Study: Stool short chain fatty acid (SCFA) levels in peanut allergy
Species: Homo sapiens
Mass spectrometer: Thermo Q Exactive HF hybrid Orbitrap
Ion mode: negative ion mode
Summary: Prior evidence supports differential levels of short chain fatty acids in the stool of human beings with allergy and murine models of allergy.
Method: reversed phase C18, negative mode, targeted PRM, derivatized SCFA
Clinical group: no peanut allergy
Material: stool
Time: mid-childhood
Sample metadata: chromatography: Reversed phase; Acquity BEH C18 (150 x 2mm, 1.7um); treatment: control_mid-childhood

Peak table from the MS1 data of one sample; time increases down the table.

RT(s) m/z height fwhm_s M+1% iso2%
353 186.939 6.9e3 44 - -
353 179.980 6.8e3 15 - -
353 191.930 6.1e3 3 - -
353 272.890 6.1e3 5 - -
353 375.844 6.1e3 15 - -
353 199.002 5.9e3 5 - -
353 187.014 8.9e3 55 - -
353 488.829 6.9e3 55 - -
353 266.995 5.4e3 2 - -
353 384.863 5.4e3 3 - -
354 351.095 8.0e3 3 - -
354 168.948 6.9e3 2 - -
354 186.113 5.5e3 2 - -
354 252.099 1.7e4 3 - -
354 238.890 6.8e3 35 - -
354 236.936 6.1e3 6 - -
354 390.875 5.5e3 3 - -
355 237.897 8.4e3 63 - -
355 180.929 9.6e3 11 - -
355 348.132 9.2e3 3 - -
355 438.874 7.1e3 61 - -
355 324.859 6.4e3 22 - -
355 259.909 6.7e3 3 - -
355 180.813 6.4e3 3 - -
355 182.921 6.0e3 12 - -
356 191.931 6.4e3 3 - -
356 164.895 6.4e3 22 - -
356 189.870 7.1e3 34 - -
356 220.924 5.4e3 2 - -
356 387.876 5.5e3 2 - -
356 160.841 1.2e4 46 - -
356 197.807 7.0e3 6 - -
356 390.875 5.4e3 2 - -
357 261.892 9.3e3 63 - -
357 185.042 8.9e3 47 - -
357 168.835 6.6e3 26 - -
357 160.914 8.5e3 6 - -
357 170.832 8.4e3 29 - -
357 171.831 6.5e3 7 - -
357 174.055 1.4e4 2 - -
